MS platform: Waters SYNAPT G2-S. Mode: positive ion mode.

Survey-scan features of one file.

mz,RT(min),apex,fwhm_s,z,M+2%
172.097,3.21,6.2e2,7,-,-
345.153,3.21,5.9e2,6,-,-
194.154,3.21,5.9e2,5,-,-
110.060,3.23,8.7e3,5,-,-
135.117,3.23,5.8e3,5,-,-
260.126,3.23,5.7e3,5,-,-
192.138,3.23,5.1e3,4,-,-
145.102,3.23,3.0e3,5,-,-
294.109,3.23,2.7e3,8,-,-
191.143,3.23,2.6e3,5,-,-
119.086,3.23,2.6e3,6,-,-
220.133,3.23,2.1e3,5,-,-
357.188,3.23,1.7e3,5,-,-
225.148,3.23,1.6e3,7,-,-
372.144,3.23,1.2e3,7,1,-
107.086,3.23,1.1e3,6,-,-
332.152,3.23,9.0e2,6,-,-
173.132,3.23,8.8e2,5,-,-
138.055,3.23,8.2e2,5,-,-
209.154,3.23,7.4e2,6,-,-
109.065,3.23,6.3e2,7,-,-
1132.110,3.23,5.8e2,6,3,-
137.133,3.23,5.2e2,9,-,-
287.196,3.26,2.9e3,4,-,-
106.065,3.26,2.0e3,5,-,-
376.222,3.26,2.0e3,22,-,-
309.178,3.26,1.6e3,4,-,-
171.117,3.26,6.5e2,8,-,-
388.111,3.26,5.5e2,7,-,-
266.139,3.28,3.2e3,6,-,-
235.133,3.28,2.4e3,6,1,-
217.122,3.28,1.9e3,5,-,-
275.125,3.28,1.6e3,5,-,-
189.126,3.28,1.6e3,7,-,-
287.054,3.28,1.2e3,5,-,-
207.138,3.28,1.1e3,14,-,-
306.132,3.28,7.6e2,9,-,-
252.158,3.28,4.3e2,13,-,-
412.141,3.29,4.9e3,4,1,-
507.113,3.29,3.3e3,4,-,-
396.110,3.29,2.5e3,4,1,-
149.096,3.29,1.9e3,7,-,-
279.079,3.29,1.3e3,4,-,-
442.204,3.29,9.0e2,4,-,-
151.076,3.29,8.6e2,4,-,-
220.080,3.29,8.0e2,4,-,-
195.101,3.29,6.3e2,10,-,-
254.140,3.29,5.9e2,5,-,-
253.143,3.29,4.7e2,10,-,-
181.122,3.31,3.2e3,7,1,-
280.152,3.31,1.6e3,6,-,-
325.086,3.31,1.5e3,4,-,-
239.125,3.31,1.4e3,4,-,-
258.170,3.31,1.4e3,4,-,-
235.094,3.31,8.7e2,5,-,-
210.148,3.31,5.1e2,7,-,-
209.115,3.31,4.8e2,8,-,-
415.163,3.33,8.8e3,5,1,-
227.059,3.33,3.2e3,6,1,-
161.060,3.33,1.7e3,4,-,-
513.131,3.33,1.6e3,5,1,-
401.175,3.33,1.2e3,4,-,-
233.076,3.33,1.1e3,5,-,-
209.049,3.33,1.1e3,5,-,-
216.138,3.33,8.5e2,5,-,-
399.187,3.33,6.4e2,4,-,-
139.008,3.33,6.1e2,5,-,-
243.031,3.33,4.9e2,5,-,-
245.154,3.33,4.6e2,14,-,-
377.226,3.33,4.5e2,16,-,-
301.071,3.33,4.2e2,8,-,-
197.129,3.35,7.1e3,4,-,-
261.121,3.35,6.0e3,4,-,-
211.094,3.35,3.4e3,6,1,-
156.066,3.35,2.2e3,4,-,-
430.128,3.35,2.1e3,6,-,-
227.176,3.35,1.9e3,4,-,-
251.126,3.35,1.5e3,4,-,-
603.268,3.35,1.2e3,4,-,-
397.147,3.35,1.2e3,6,-,-
379.167,3.35,1.2e3,4,-,-
221.128,3.35,1.2e3,4,-,-
431.133,3.35,1.1e3,4,1,-
311.182,3.35,1.0e3,4,-,-
385.184,3.35,9.1e2,5,-,-
199.181,3.35,7.9e2,6,-,-
110.061,3.35,7.5e2,4,-,-
281.150,3.35,5.8e2,5,-,-
297.168,3.35,4.8e2,5,-,-
130.087,3.35,4.6e2,6,-,-
271.060,3.36,4.5e3,4,1,-
273.111,3.36,2.3e3,4,-,-
466.170,3.36,1.9e3,5,-,-
471.125,3.36,1.7e3,4,-,-
153.055,3.36,1.4e3,5,-,-
337.157,3.36,9.8e2,4,-,-
295.152,3.36,9.8e2,7,-,-
227.125,3.36,9.7e2,3,-,-
413.121,3.36,6.7e2,5,-,-
265.143,3.36,6.5e2,12,-,-
612.227,3.36,5.8e2,4,-,-
287.091,3.38,1.4e3,8,-,-
180.139,3.38,8.1e2,5,-,-
202.123,3.38,4.7e2,7,-,-
223.131,3.38,4.4e2,8,-,-
358.222,3.40,2.6e3,6,1,-
460.210,3.40,2.4e3,4,-,-
303.085,3.40,6.9e2,4,-,-
265.105,3.40,4.9e2,5,-,-
293.138,3.41,3.0e3,4,1,-
197.081,3.41,2.7e3,4,-,-
165.091,3.41,2.6e3,5,-,-
504.206,3.41,1.2e3,4,-,-
311.148,3.41,1.0e3,5,-,-
509.161,3.41,1.0e3,4,-,-
158.063,3.41,7.3e2,4,-,-
493.099,3.41,5.1e2,4,-,-
123.081,3.41,5.0e2,6,-,-
130.065,3.43,4.0e3,4,-,-
193.086,3.43,2.2e3,4,-,-
176.070,3.43,1.9e3,3,-,-
198.113,3.43,1.5e3,5,-,-
477.102,3.43,1.4e3,6,1,-
151.076,3.43,8.2e2,4,-,-
282.170,3.43,6.1e2,5,-,-
192.103,3.43,5.6e2,15,-,-
313.159,3.43,4.4e2,7,-,-
279.170,3.43,4.3e2,7,-,-
238.105,3.45,6.0e3,4,1,-
141.091,3.45,5.1e3,4,1,-
170.118,3.45,2.3e3,4,-,-
216.123,3.45,1.9e3,4,-,-
254.070,3.45,1.0e3,4,-,-
219.138,3.45,6.6e2,14,-,-
407.166,3.45,5.8e2,3,-,-
294.131,3.45,5.6e2,8,-,-
508.180,3.47,1.8e3,4,-,-
247.133,3.47,1.7e3,4,-,-
229.122,3.47,1.6e3,4,-,-
402.284,3.47,5.9e2,4,-,-
177.092,3.47,5.4e2,7,-,-
493.033,3.47,4.3e2,11,-,-
234.148,3.48,5.3e3,6,-,-
233.141,3.48,5.1e3,5,-,-
218.117,3.48,2.2e3,3,-,-
144.081,3.48,1.2e3,8,-,-
186.091,3.48,1.0e3,7,-,-
356.242,3.48,1.0e3,5,-,-
188.107,3.48,9.3e2,5,-,-
230.137,3.48,9.3e2,3,-,-
204.138,3.48,8.4e2,6,-,-
252.121,3.48,7.4e2,9,-,-
413.994,3.48,5.2e2,15,-,-
679.386,3.50,8.5e3,5,2,-
209.117,3.50,5.7e3,5,-,-
277.047,3.50,3.7e3,19,1,-
235.132,3.50,3.2e3,5,1,-
218.079,3.50,2.7e3,5,-,-
411.161,3.50,2.0e3,6,-,-
168.102,3.50,1.5e3,5,-,-
275.125,3.50,1.4e3,7,-,-
122.097,3.50,1.2e3,5,-,-
181.086,3.50,8.1e2,5,-,-
342.227,3.50,6.7e2,5,-,-
217.123,3.50,5.0e2,9,-,-
132.081,3.50,4.9e2,5,-,-
339.014,3.50,4.7e2,9,-,-
690.878,3.50,4.5e2,5,-,-
195.099,3.53,5.8e3,5,-,-
335.022,3.53,5.6e3,17,1,7
162.022,3.53,3.5e3,6,-,-
109.102,3.53,2.9e3,5,-,-
211.064,3.53,2.1e3,5,-,-
237.110,3.53,1.5e3,5,-,-
385.183,3.53,1.2e3,5,-,-
147.044,3.53,8.9e2,5,-,-
271.096,3.53,5.9e2,7,-,-
413.141,3.55,2.7e3,5,-,-
215.128,3.55,2.5e3,5,-,-
197.117,3.55,2.4e3,5,-,-
151.112,3.55,1.6e3,9,-,-
408.186,3.55,1.6e3,5,-,-
252.159,3.55,8.3e2,5,-,-
169.123,3.55,7.7e2,5,-,-
257.080,3.55,6.8e2,13,-,-
163.075,3.55,6.5e2,8,-,-
210.112,3.55,4.1e2,10,-,-
238.144,3.56,4.9e3,4,-,-
133.101,3.56,4.6e3,5,1,-
278.136,3.56,4.5e3,4,1,-
193.159,3.56,3.4e3,5,-,-
181.123,3.56,2.6e3,4,-,-
163.112,3.56,2.4e3,4,1,-
369.190,3.56,2.2e3,5,-,-
119.086,3.56,2.2e3,5,-,-
519.113,3.56,2.0e3,3,-,-
121.101,3.56,1.6e3,7,-,-
156.066,3.56,1.5e3,5,-,-
404.227,3.56,1.5e3,4,-,-
210.149,3.56,1.4e3,4,-,-
135.117,3.56,1.2e3,5,-,-
383.167,3.56,8.5e2,8,-,-
145.101,3.56,8.0e2,7,-,-
371.168,3.56,7.6e2,7,-,-
153.128,3.56,5.8e2,5,-,-
474.233,3.56,5.2e2,16,-,-
759.162,3.56,4.3e2,7,-,-
199.132,3.56,4.2e2,7,-,-
158.097,3.56,4.2e2,9,-,-
211.170,3.58,4.0e3,5,1,-
425.154,3.58,2.8e3,4,-,-
387.201,3.58,1.6e3,6,1,-
225.106,3.58,1.1e3,3,-,-
107.086,3.58,9.3e2,8,-,-
271.060,3.58,8.4e2,5,-,-
233.152,3.58,7.8e2,10,-,-
344.152,3.58,7.4e2,9,-,-
523.114,3.58,6.7e2,3,-,-
110.061,3.58,6.5e2,4,-,-
153.091,3.60,5.2e3,4,-,-
369.115,3.60,4.7e3,4,-,-
125.096,3.60,2.1e3,4,-,-
341.218,3.60,1.2e3,4,-,-
171.102,3.60,6.6e2,4,-,-
193.084,3.60,6.3e2,5,-,-
207.065,3.60,4.9e2,7,-,-
204.102,3.60,4.4e2,5,-,-
223.094,3.60,4.1e2,19,-,-
179.107,3.61,3.6e3,5,1,-
254.139,3.61,3.3e3,5,1,-
294.131,3.61,2.6e3,5,-,-
272.149,3.61,2.3e3,4,1,-
268.153,3.61,1.6e3,4,-,-
228.159,3.61,1.2e3,4,-,-
226.144,3.61,6.4e2,5,-,-
194.118,3.61,5.3e2,7,-,-
250.143,3.61,5.3e2,13,-,-
165.055,3.61,4.2e2,7,-,-
337.019,3.61,4.1e2,6,-,-
372.238,3.63,2.8e3,4,1,-
428.138,3.63,6.2e2,3,-,-
230.118,3.63,4.5e2,4,-,-
307.058,3.65,6.7e2,10,-,-
196.145,3.65,6.2e2,4,-,-
225.149,3.65,4.5e2,12,-,-
285.075,3.67,4.0e3,21,1,-
337.037,3.67,9.6e2,18,-,-
389.211,3.67,6.8e2,4,-,-
416.261,3.67,4.3e2,4,-,-
211.169,3.68,1.9e3,4,-,-
524.250,3.68,1.3e3,7,-,-
279.093,3.68,1.2e3,109,-,-
207.101,3.68,9.1e2,5,-,-
513.140,3.68,7.1e2,5,-,-
163.075,3.68,6.1e2,8,-,-
221.116,3.70,6.4e2,4,-,-
179.143,3.70,5.6e2,5,-,-
249.146,3.72,4.1e3,4,1,-
239.139,3.72,3.6e3,5,1,-
134.097,3.72,3.3e3,4,-,-
173.132,3.72,2.3e3,4,1,-
176.107,3.72,2.1e3,4,-,-
148.112,3.72,1.5e3,4,-,-
191.143,3.72,1.5e3,12,-,-
254.159,3.72,1.4e3,4,-,-
263.138,3.72,1.3e3,4,-,-
193.133,3.72,8.1e2,5,-,-
145.101,3.72,6.4e2,9,-,-
137.096,3.72,6.2e2,9,-,-
400.269,3.72,4.6e2,5,-,-
235.133,3.73,2.9e3,6,-,-
293.136,3.73,2.2e3,6,-,-
308.117,3.73,1.7e3,6,-,-
323.183,3.73,1.2e3,4,-,-
181.086,3.73,1.2e3,6,-,-
135.081,3.73,1.1e3,6,-,-
267.120,3.73,1.1e3,5,1,-
119.086,3.73,9.7e2,7,-,-
189.128,3.73,9.1e2,6,-,-
207.138,3.73,7.6e2,11,-,-
297.167,3.73,7.4e2,6,1,-
109.101,3.73,6.9e2,10,-,-
131.085,3.73,6.9e2,6,-,-
368.147,3.73,6.7e2,4,-,-
117.070,3.73,5.4e2,6,-,-
196.099,3.73,5.4e2,3,-,-
267.139,3.73,4.5e2,7,-,-
383.112,3.73,4.5e2,4,-,-
135.117,3.75,8.7e3,5,1,-
153.128,3.75,8.5e3,5,-,-
149.133,3.75,7.8e3,5,1,-
206.154,3.75,7.0e3,5,-,-
195.138,3.75,5.0e3,6,-,-
495.237,3.75,3.9e3,5,-,-
118.050,3.75,3.8e3,5,-,-
133.101,3.75,3.5e3,6,-,-
159.117,3.75,2.6e3,5,-,-
273.111,3.75,2.3e3,7,-,-
466.170,3.75,2.2e3,5,-,-
224.164,3.75,2.1e3,6,-,-
182.082,3.75,1.6e3,6,-,-
151.112,3.75,1.6e3,6,-,-
471.126,3.75,1.5e3,5,-,-
107.086,3.75,1.4e3,7,-,-
100.040,3.75,1.4e3,3,-,-
253.143,3.75,1.3e3,5,-,-
217.123,3.75,9.8e2,6,-,-
195.100,3.75,8.9e2,8,-,-
309.130,3.75,8.6e2,5,-,-
193.122,3.75,8.5e2,6,-,-
147.081,3.75,6.5e2,6,-,-
413.123,3.75,6.4e2,5,-,-
118.066,3.75,5.9e2,5,-,-
137.133,3.75,5.3e2,3,-,-
123.045,3.75,4.9e2,8,-,-
205.121,3.75,4.7e2,7,-,-
290.107,3.75,4.7e2,4,-,-
280.154,3.75,4.6e2,8,-,-
107.049,3.75,4.5e2,3,-,-
210.110,3.77,4.5e3,5,-,-
581.274,3.77,1.9e3,5,-,-
226.076,3.77,1.7e3,5,-,-
286.107,3.77,1.2e3,6,-,-
232.092,3.77,9.9e2,5,-,-
301.106,3.77,9.7e2,4,-,-
113.096,3.77,5.5e2,4,-,-
426.175,3.77,5.3e2,4,-,-
411.163,3.77,5.0e2,8,-,-
209.117,3.80,1.6e3,6,-,-
397.179,3.80,1.3e3,5,-,-
216.139,3.80,1.1e3,6,-,-
209.154,3.80,7.9e2,6,-,-
357.189,3.80,6.4e2,5,-,-
198.161,3.80,6.4e2,5,-,-
311.144,3.80,6.3e2,6,-,-
374.253,3.80,4.9e2,8,-,-
507.113,3.82,7.6e3,5,1,-
203.110,3.82,6.1e3,5,1,-
125.097,3.82,3.4e3,5,1,-
331.081,3.82,2.5e3,5,-,-
220.136,3.82,2.3e3,5,-,-
143.107,3.82,1.0e3,5,-,-
192.138,3.82,7.6e2,5,-,-
419.172,3.82,4.7e2,4,-,-
144.102,3.82,4.4e2,5,-,-
156.066,3.83,3.5e3,6,-,-
238.144,3.83,2.8e3,6,1,-
163.112,3.83,2.1e3,6,1,-
278.136,3.83,1.9e3,8,-,-
121.102,3.83,1.1e3,10,-,-
110.060,3.83,7.8e2,6,-,-
251.165,3.85,3.1e3,4,-,-
291.156,3.85,2.5e3,4,-,-
233.154,3.85,2.4e3,4,-,-
249.146,3.85,1.7e3,4,-,-
332.189,3.85,1.2e3,4,-,-
215.143,3.85,8.8e2,5,-,-
473.231,3.85,5.8e2,4,-,-
167.071,3.87,3.8e3,4,-,-
249.074,3.87,3.6e3,5,-,-
121.065,3.87,3.0e3,5,-,-
247.133,3.87,2.3e3,5,-,-
265.143,3.87,2.2e3,7,-,-
376.269,3.87,2.1e3,5,-,-
219.138,3.87,1.4e3,6,-,-
309.167,3.87,7.7e2,7,-,-
201.127,3.87,6.4e2,5,-,-
229.122,3.87,6.3e2,5,-,-
343.223,3.87,5.6e2,4,-,-
175.112,3.87,5.5e2,6,-,-
205.159,3.87,5.1e2,8,-,-
262.109,3.88,1.1e3,17,-,-
477.103,3.88,9.0e2,6,-,-
398.253,3.88,8.6e2,4,-,-
241.180,3.88,6.4e2,4,-,-
223.168,3.88,6.1e2,6,-,-
370.220,3.88,4.4e2,4,-,-
263.128,3.90,1.5e3,4,-,-
266.139,3.90,1.4e3,5,-,-
416.264,3.90,1.3e3,5,-,-
245.117,3.90,1.1e3,4,-,-
582.218,3.90,1.0e3,4,1,-
217.122,3.90,8.4e2,5,-,-
257.095,3.90,8.3e2,4,-,-
264.127,3.90,7.0e2,8,-,-
139.076,3.90,5.9e2,6,-,-
197.118,3.90,5.7e2,4,-,-
457.204,3.90,5.6e2,4,-,-
538.232,3.90,5.3e2,5,-,-
177.164,3.90,4.6e2,5,-,-
516.249,3.92,1.7e3,8,1,-
321.200,3.92,6.1e2,5,-,-
196.954,3.92,4.8e2,11,-,-
395.165,3.94,1.6e3,8,-,-
330.227,3.94,8.9e2,4,-,-
258.170,3.94,6.2e2,5,-,-
316.211,3.94,5.2e2,5,-,-
284.114,3.95,9.2e2,6,-,-
357.213,3.95,5.1e2,7,-,-
347.233,3.97,7.6e2,4,-,-
